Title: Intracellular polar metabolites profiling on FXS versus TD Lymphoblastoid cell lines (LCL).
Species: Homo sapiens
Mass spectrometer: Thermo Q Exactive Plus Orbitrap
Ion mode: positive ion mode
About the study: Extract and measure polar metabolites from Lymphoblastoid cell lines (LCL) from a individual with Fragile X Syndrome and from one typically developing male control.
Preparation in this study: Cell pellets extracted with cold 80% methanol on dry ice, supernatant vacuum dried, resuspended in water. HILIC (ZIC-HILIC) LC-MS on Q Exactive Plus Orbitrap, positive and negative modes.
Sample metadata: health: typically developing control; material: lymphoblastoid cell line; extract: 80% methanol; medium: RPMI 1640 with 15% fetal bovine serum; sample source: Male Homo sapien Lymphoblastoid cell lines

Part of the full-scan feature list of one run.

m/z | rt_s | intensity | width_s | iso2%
232.227 | 148 | 4.5e5 | 16 | -
195.123 | 151 | 3.6e6 | 14 | 1
104.071 | 151 | 6.4e5 | 72 | -
330.191 | 151 | 4.8e5 | 19 | -
418.352 | 152 | 2.3e6 | 20 | 4
114.092 | 155 | 1.7e6 | 14 | -
104.107 | 158 | 1.3e7 | 9 | -
181.026 | 158 | 1.2e6 | 10 | -
202.180 | 158 | 1.1e6 | 51 | -
198.053 | 158 | 6.0e5 | 10 | -
194.081 | 164 | 7.0e5 | 26 | -
104.107 | 165 | 1.7e7 | 9 | -
86.097 | 165 | 7.9e6 | 9 | -
118.123 | 165 | 8.5e5 | 14 | -
360.362 | 165 | 6.9e5 | 38 | -
231.207 | 167 | 7.6e5 | 29 | -
151.097 | 168 | 1.5e6 | 17 | -
168.123 | 168 | 4.9e5 | 17 | -
362.326 | 171 | 1.7e7 | 26 | 3
90.092 | 171 | 8.8e5 | 7 | -
332.331 | 172 | 5.0e6 | 30 | -
104.107 | 178 | 1.6e7 | 7 | -
86.097 | 178 | 1.1e7 | 27 | -
131.118 | 180 | 6.0e5 | 71 | -
305.303 | 181 | 7.0e5 | 28 | -
74.097 | 187 | 3.5e6 | 72 | -
304.300 | 187 | 3.1e6 | 28 | -
118.123 | 187 | 1.9e6 | 7 | -
105.111 | 187 | 1.3e6 | 51 | -
86.097 | 188 | 1.6e7 | 20 | -
362.290 | 188 | 2.8e6 | 25 | -
111.092 | 188 | 8.6e5 | 16 | -
120.102 | 188 | 7.7e5 | 28 | -
231.120 | 188 | 7.1e5 | 45 | -
123.056 | 190 | 1.3e7 | 14 | -
90.092 | 194 | 1.1e6 | 39 | -
178.123 | 195 | 2.0e6 | 68 | -
170.118 | 200 | 4.8e5 | 29 | -
151.071 | 207 | 6.3e5 | 16 | -
104.107 | 210 | 1.9e7 | 19 | -
86.097 | 211 | 8.1e6 | 7 | -
104.071 | 214 | 5.5e5 | 7 | -
88.076 | 217 | 1.9e6 | 172 | -
90.092 | 219 | 9.5e5 | 6 | -
104.107 | 222 | 3.6e7 | 23 | -
86.097 | 222 | 1.8e7 | 14 | -
306.264 | 222 | 1.2e7 | 23 | 2
170.081 | 222 | 5.6e6 | 14 | -
118.086 | 222 | 2.9e6 | 17 | -
118.123 | 222 | 1.6e6 | 19 | -
168.069 | 222 | 8.7e5 | 29 | -
152.071 | 223 | 4.9e5 | 14 | -
171.149 | 224 | 3.5e6 | 326 | -
144.982 | 226 | 7.6e6 | 12 | 43
271.074 | 226 | 1.4e6 | 20 | 5
223.154 | 226 | 1.1e6 | 22 | -
234.077 | 230 | 6.6e5 | 81 | -
168.065 | 230 | 5.1e5 | 14 | -
88.076 | 232 | 1.9e6 | 22 | -
150.128 | 232 | 5.9e5 | 37 | -
131.118 | 232 | 4.5e5 | 37 | -
86.097 | 233 | 1.6e7 | 19 | -
102.092 | 233 | 3.2e6 | 36 | -
120.102 | 233 | 1.3e6 | 37 | 7
111.092 | 233 | 1.1e6 | 27 | -
73.077 | 233 | 5.7e5 | 19 | -
101.108 | 233 | 5.2e5 | 27 | -
123.055 | 235 | 1.1e6 | 9 | -
232.154 | 236 | 1.3e6 | 22 | -
218.211 | 236 | 5.2e5 | 30 | -
151.116 | 237 | 6.5e5 | 20 | -
201.196 | 239 | 4.6e5 | 42 | -
150.112 | 242 | 1.0e7 | 19 | -
155.154 | 242 | 5.5e5 | 37 | -
118.123 | 243 | 1.4e6 | 12 | -
268.104 | 243 | 4.7e5 | 14 | -
335.105 | 245 | 1.1e6 | 26 | -
288.253 | 249 | 6.9e5 | 30 | -
269.169 | 249 | 4.5e5 | 33 | -
222.101 | 250 | 8.5e5 | 20 | -
222.116 | 253 | 3.2e8 | 20 | 5
446.222 | 253 | 8.0e5 | 18 | -
83.061 | 253 | 7.8e5 | 102 | -
709.390 | 253 | 5.8e5 | 26 | -
443.224 | 255 | 4.6e7 | 18 | 8
664.332 | 255 | 6.9e6 | 18 | 14
140.038 | 255 | 4.1e6 | 18 | 6
902.467 | 256 | 3.9e6 | 17 | 26
86.097 | 257 | 5.1e6 | 7 | -
907.422 | 257 | 4.3e6 | 26 | 29
224.120 | 257 | 1.4e6 | 21 | -
222.147 | 257 | 5.8e5 | 20 | -
295.205 | 257 | 4.7e5 | 21 | -
433.203 | 259 | 7.4e5 | 29 | 13
267.173 | 260 | 9.6e6 | 33 | -
146.980 | 260 | 2.7e6 | 10 | -
130.159 | 263 | 2.3e6 | 9 | -
686.314 | 263 | 1.9e6 | 30 | -
465.206 | 263 | 1.5e6 | 29 | 11
104.107 | 265 | 2.2e7 | 23 | -
86.097 | 265 | 7.5e6 | 14 | -
244.098 | 265 | 4.1e6 | 34 | 4
74.097 | 265 | 3.2e6 | 17 | -
260.071 | 265 | 2.6e6 | 16 | -
102.092 | 265 | 1.8e6 | 21 | -
124.039 | 265 | 1.1e6 | 44 | -
136.062 | 265 | 6.4e5 | 11 | -
123.055 | 269 | 1.0e6 | 10 | -
73.077 | 269 | 5.3e5 | 13 | -
220.118 | 270 | 1.9e7 | 20 | -
353.116 | 270 | 1.3e6 | 24 | 5
115.070 | 270 | 1.0e6 | 6 | -
198.087 | 272 | 1.4e6 | 17 | -
242.100 | 272 | 6.1e5 | 11 | -
202.107 | 272 | 4.8e5 | 20 | -
335.174 | 273 | 3.0e6 | 13 | 4
114.066 | 276 | 3.8e7 | 14 | -
227.125 | 276 | 1.1e6 | 11 | -
136.048 | 276 | 4.9e5 | 16 | -
218.139 | 280 | 1.7e6 | 17 | -
345.069 | 280 | 7.4e5 | 19 | -
345.087 | 285 | 1.1e8 | 20 | 3
86.097 | 285 | 1.1e7 | 11 | -
105.111 | 285 | 2.7e6 | 6 | -
284.206 | 285 | 2.6e6 | 6 | -
289.162 | 285 | 1.7e6 | 7 | -
245.136 | 285 | 9.5e5 | 17 | -
146.118 | 285 | 5.8e5 | 10 | -
305.136 | 285 | 4.4e5 | 6 | -
166.086 | 288 | 8.2e6 | 14 | -
120.081 | 288 | 3.4e6 | 14 | -
90.092 | 290 | 1.1e6 | 73 | -
448.035 | 290 | 9.0e5 | 23 | 39
88.076 | 293 | 9.4e6 | 6 | -
86.097 | 295 | 6.0e6 | 10 | -
141.066 | 295 | 5.1e5 | 19 | -
137.046 | 296 | 8.8e5 | 6 | -
189.073 | 298 | 6.7e5 | 14 | -
88.076 | 299 | 2.0e7 | 7 | -
222.116 | 300 | 1.7e7 | 6 | 5
267.173 | 300 | 2.3e6 | 6 | -
123.055 | 300 | 1.0e6 | 23 | -
112.051 | 300 | 7.4e5 | 6 | -
88.076 | 302 | 1.6e7 | 7 | -
144.982 | 303 | 5.2e6 | 6 | 43
74.097 | 303 | 3.3e6 | 55 | -
105.111 | 303 | 1.2e6 | 16 | -
137.046 | 303 | 1.1e6 | 10 | 7
168.069 | 303 | 5.6e5 | 14 | -
114.055 | 305 | 5.3e5 | 10 | -
104.107 | 308 | 2.2e7 | 26 | -
178.061 | 311 | 1.4e6 | 19 | -
86.097 | 312 | 1.0e7 | 13 | -
117.139 | 313 | 4.6e5 | 13 | -
114.066 | 315 | 4.9e5 | 20 | -
144.102 | 316 | 4.7e5 | 16 | -
76.076 | 319 | 3.8e6 | 6 | -
335.106 | 321 | 5.6e5 | 17 | -
123.055 | 322 | 1.1e6 | 9 | -
106.087 | 326 | 6.1e6 | 6 | -
219.097 | 326 | 1.9e6 | 16 | -
162.076 | 326 | 6.5e5 | 14 | -
88.076 | 328 | 2.4e6 | 7 | -
130.086 | 328 | 5.5e5 | 9 | -
204.123 | 329 | 2.1e7 | 16 | 1
76.076 | 329 | 7.0e6 | 9 | -
241.079 | 331 | 6.5e5 | 14 | -
137.046 | 331 | 6.0e5 | 19 | -
130.050 | 332 | 8.1e5 | 32 | -
106.087 | 334 | 2.1e7 | 13 | -
86.097 | 334 | 1.4e7 | 14 | -
88.076 | 334 | 2.3e6 | 39 | -
133.105 | 334 | 1.8e6 | 13 | -
239.106 | 334 | 9.9e5 | 13 | -
150.058 | 334 | 7.3e5 | 4 | -
291.070 | 334 | 6.5e5 | 14 | -
132.102 | 335 | 2.7e7 | 13 | 1
174.014 | 335 | 4.6e5 | 13 | -
141.066 | 336 | 5.0e5 | 16 | -
118.099 | 336 | 4.9e5 | 7 | -
90.092 | 338 | 1.0e6 | 16 | -
100.112 | 338 | 8.5e5 | 43 | -
223.165 | 338 | 7.4e5 | 9 | -
127.073 | 338 | 7.2e5 | 13 | -
118.086 | 339 | 2.6e8 | 14 | -
119.090 | 339 | 1.4e7 | 14 | 1
74.097 | 339 | 4.1e6 | 11 | -
133.134 | 339 | 1.0e6 | 13 | -
72.081 | 339 | 8.2e5 | 16 | -
156.042 | 339 | 7.1e5 | 21 | 7
235.165 | 339 | 6.6e5 | 9 | -
257.147 | 339 | 6.6e5 | 10 | -
140.068 | 339 | 5.8e5 | 13 | -
118.083 | 342 | 1.4e6 | 14 | -
105.111 | 342 | 1.2e6 | 11 | -
221.186 | 342 | 1.2e6 | 9 | -
119.084 | 342 | 7.3e5 | 9 | -
118.081 | 342 | 6.8e5 | 17 | -
118.123 | 342 | 5.9e5 | 20 | -
104.053 | 342 | 5.2e5 | 13 | -
123.040 | 342 | 4.6e5 | 68 | -
150.058 | 344 | 6.3e6 | 13 | 5
133.032 | 344 | 1.7e6 | 13 | 6
155.054 | 344 | 8.5e5 | 13 | -
205.097 | 346 | 1.2e6 | 16 | -
188.071 | 346 | 7.4e5 | 16 | -
166.107 | 349 | 1.6e6 | 14 | -
189.087 | 349 | 1.2e6 | 14 | -
86.097 | 352 | 5.1e6 | 26 | -
123.055 | 352 | 1.1e6 | 48 | -
83.061 | 352 | 6.3e5 | 7 | -
171.113 | 354 | 1.7e6 | 80 | -
139.050 | 357 | 9.6e5 | 15 | -
124.040 | 358 | 7.4e5 | 16 | -
104.107 | 362 | 9.4e6 | 19 | -
100.112 | 367 | 8.4e5 | 7 | -
128.954 | 367 | 4.7e5 | 42 | -
111.092 | 371 | 6.0e5 | 75 | -
123.040 | 371 | 5.2e5 | 29 | -
104.071 | 376 | 2.0e6 | 20 | -
74.097 | 377 | 3.4e6 | 36 | -
100.112 | 377 | 8.5e5 | 12 | -
124.040 | 378 | 7.3e5 | 7 | -
72.081 | 384 | 1.7e6 | 10 | -
100.112 | 384 | 8.8e5 | 6 | -
123.055 | 386 | 1.2e6 | 46 | -
130.159 | 389 | 3.3e6 | 137 | -
116.071 | 390 | 2.0e8 | 6 | -
90.092 | 390 | 1.5e6 | 42 | -
250.201 | 390 | 6.4e5 | 22 | -
156.102 | 393 | 7.3e5 | 13 | -
86.097 | 394 | 2.9e6 | 4 | -
70.066 | 397 | 4.1e6 | 4 | -
116.071 | 399 | 5.4e8 | 14 | -
117.074 | 399 | 3.0e7 | 16 | -
368.166 | 399 | 1.1e6 | 11 | 18
71.069 | 399 | 1.0e6 | 16 | -
160.034 | 399 | 9.6e5 | 14 | -
144.982 | 400 | 6.2e6 | 6 | -
157.097 | 400 | 3.5e6 | 16 | -
146.980 | 400 | 2.7e6 | 6 | -
284.206 | 400 | 1.0e6 | 6 | -
289.162 | 400 | 1.0e6 | 7 | -
245.136 | 400 | 7.7e5 | 13 | -
156.042 | 400 | 6.7e5 | 9 | -
90.092 | 402 | 2.8e7 | 6 | -
70.066 | 402 | 5.5e6 | 9 | -
117.068 | 402 | 2.1e6 | 16 | -
250.051 | 402 | 1.5e6 | 35 | 10
116.057 | 402 | 1.1e6 | 10 | -
116.082 | 402 | 7.6e5 | 10 | -
327.158 | 402 | 7.5e5 | 22 | -
116.081 | 402 | 5.1e5 | 17 | -
116.074 | 403 | 2.3e6 | 19 | -
116.111 | 403 | 5.6e5 | 10 | -
234.077 | 404 | 2.7e6 | 53 | -
116.059 | 404 | 8.4e5 | 13 | -
90.092 | 406 | 4.1e7 | 14 | -
104.107 | 406 | 1.8e7 | 10 | -
86.097 | 406 | 6.8e6 | 14 | -
182.081 | 406 | 2.9e6 | 13 | -
289.162 | 406 | 9.8e5 | 6 | -
101.108 | 406 | 5.5e5 | 6 | -
165.055 | 406 | 5.1e5 | 14 | -
72.081 | 407 | 1.9e6 | 13 | -
170.092 | 407 | 1.2e6 | 26 | -
118.123 | 412 | 6.1e5 | 13 | -
128.071 | 413 | 1.6e6 | 13 | -
144.982 | 414 | 4.3e6 | 6 | 43
74.097 | 414 | 3.4e6 | 23 | -
130.159 | 416 | 3.5e6 | 68 | -
104.071 | 416 | 1.1e6 | 14 | -
123.040 | 417 | 6.5e5 | 42 | -
122.081 | 419 | 9.1e6 | 13 | -
123.055 | 419 | 1.2e6 | 6 | -
124.040 | 419 | 8.1e5 | 6 | -
164.067 | 419 | 6.4e5 | 108 | -
104.071 | 420 | 1.2e6 | 27 | -
100.112 | 422 | 7.8e5 | 16 | -
162.112 | 423 | 3.7e7 | 13 | 1
88.076 | 423 | 2.3e6 | 65 | -
146.118 | 426 | 1.2e7 | 13 | -
160.133 | 426 | 7.9e5 | 13 | 11
144.102 | 429 | 6.0e5 | 9 | 13
198.089 | 430 | 1.1e6 | 10 | -
175.108 | 432 | 7.8e5 | 14 | -
123.055 | 436 | 1.5e6 | 27 | -
74.097 | 438 | 3.1e6 | 12 | -
86.097 | 438 | 3.1e6 | 9 | -
166.053 | 438 | 9.8e5 | 12 | 5
205.068 | 440 | 6.8e5 | 10 | -
212.095 | 442 | 2.0e7 | 39 | 4
124.039 | 442 | 1.3e6 | 25 | -
247.058 | 442 | 9.5e5 | 10 | -
86.097 | 445 | 1.4e6 | 9 | -
119.061 | 452 | 9.1e5 | 9 | -
444.056 | 459 | 5.5e5 | 14 | -
285.047 | 459 | 4.5e5 | 14 | -
713.066 | 461 | 2.1e6 | 14 | 85
711.069 | 461 | 1.7e6 | 14 | -
338.050 | 461 | 1.1e6 | 13 | -
717.060 | 461 | 9.2e5 | 13 | 43
340.047 | 461 | 8.9e5 | 14 | -
709.072 | 461 | 8.6e5 | 14 | -
446.053 | 461 | 6.1e5 | 14 | -
336.053 | 461 | 5.9e5 | 13 | -
499.057 | 461 | 4.9e5 | 14 | -
124.039 | 464 | 9.6e6 | 26 | -
133.069 | 465 | 1.2e6 | 4 | -
156.077 | 465 | 8.1e5 | 4 | -
120.066 | 466 | 9.6e6 | 9 | -
86.061 | 466 | 3.3e6 | 6 | -
119.061 | 466 | 2.3e6 | 17 | -
96.045 | 466 | 2.2e6 | 16 | -
102.055 | 466 | 1.6e6 | 9 | -
74.061 | 466 | 1.1e6 | 9 | -
104.071 | 466 | 6.8e5 | 36 | -
74.097 | 468 | 2.8e6 | 30 | -
123.055 | 468 | 1.2e6 | 9 | -
90.055 | 468 | 1.2e6 | 4 | -
104.107 | 469 | 1.1e7 | 7 | -
106.087 | 469 | 3.3e6 | 9 | -
234.077 | 469 | 1.8e6 | 17 | 4
289.162 | 469 | 5.8e5 | 9 | -
245.136 | 469 | 5.7e5 | 9 | -
240.180 | 469 | 4.7e5 | 13 | -
114.066 | 471 | 8.8e5 | 6 | -
132.066 | 472 | 5.7e7 | 14 | 1
96.045 | 472 | 1.8e6 | 28 | -
114.055 | 472 | 8.7e5 | 14 | -
132.077 | 474 | 2.1e8 | 13 | -
104.107 | 474 | 1.0e7 | 9 | -
130.159 | 474 | 3.2e6 | 9 | -
133.074 | 474 | 2.2e6 | 13 | -
116.071 | 474 | 1.8e6 | 63 | -
102.092 | 474 | 5.9e5 | 27 | -
296.066 | 474 | 5.6e5 | 13 | -
343.164 | 474 | 5.0e5 | 11 | -
203.223 | 474 | 4.5e5 | 51 | -
106.087 | 475 | 2.8e6 | 14 | -
258.110 | 476 | 4.9e7 | 14 | 1
280.092 | 476 | 4.1e6 | 13 | 2
132.083 | 476 | 1.0e6 | 7 | -
132.087 | 476 | 5.5e5 | 11 | -
132.084 | 476 | 5.1e5 | 11 | -
132.061 | 476 | 4.4e5 | 16 | -
132.072 | 478 | 1.0e6 | 6 | -
90.055 | 479 | 8.4e6 | 11 | -
133.080 | 479 | 5.5e6 | 6 | -
129.066 | 481 | 3.9e6 | 11 | -
86.097 | 481 | 1.9e6 | 9 | -
83.061 | 481 | 8.2e5 | 136 | -
110.072 | 481 | 7.4e5 | 17 | -
348.070 | 482 | 4.8e6 | 11 | 2
156.077 | 482 | 4.4e6 | 51 | -
130.159 | 482 | 3.3e6 | 14 | -
123.041 | 482 | 6.7e5 | 44 | -
365.105 | 482 | 6.1e5 | 21 | -
84.045 | 484 | 4.3e6 | 4 | -
88.076 | 484 | 2.2e6 | 16 | -
123.055 | 484 | 1.8e6 | 16 | -
110.027 | 484 | 1.1e6 | 4 | -
72.081 | 484 | 6.0e5 | 20 | -
170.058 | 485 | 1.0e7 | 13 | -
74.097 | 485 | 3.2e6 | 21 | -
169.058 | 485 | 1.5e6 | 11 | -
119.061 | 488 | 1.3e6 | 24 | -
72.081 | 488 | 5.0e5 | 64 | -
84.045 | 489 | 2.2e7 | 7 | -
104.107 | 489 | 7.9e6 | 8 | -
147.081 | 489 | 1.0e6 | 14 | -
147.067 | 489 | 7.1e5 | 11 | -
130.054 | 489 | 6.3e5 | 16 | -
664.116 | 491 | 5.7e6 | 11 | 5
110.027 | 491 | 5.1e6 | 11 | 4
101.071 | 491 | 3.9e6 | 7 | -
123.055 | 491 | 3.8e6 | 16 | -
332.561 | 491 | 1.9e6 | 10 | -
146.093 | 491 | 1.3e6 | 14 | -
102.055 | 491 | 9.2e5 | 13 | -
147.076 | 492 | 2.8e8 | 13 | 1
130.050 | 492 | 1.8e8 | 13 | 1
84.045 | 492 | 3.0e7 | 11 | -
171.076 | 492 | 1.4e7 | 13 | -
148.073 | 492 | 2.1e6 | 13 | -
131.053 | 493 | 9.1e6 | 8 | -
126.022 | 495 | 2.9e7 | 13 | 4
167.048 | 495 | 1.6e6 | 13 | -
251.036 | 495 | 6.3e5 | 10 | -
143.049 | 495 | 4.5e5 | 11 | -
88.076 | 496 | 2.1e6 | 6 | -
87.045 | 499 | 9.5e5 | 9 | -
87.056 | 499 | 8.2e5 | 7 | -
86.061 | 499 | 7.2e5 | 7 | -
100.112 | 499 | 7.0e5 | 46 | -
110.072 | 499 | 6.5e5 | 18 | -
133.061 | 501 | 1.1e7 | 11 | 1
90.055 | 501 | 6.3e6 | 4 | -
116.034 | 501 | 5.1e5 | 10 | -
155.043 | 502 | 5.0e5 | 9 | -
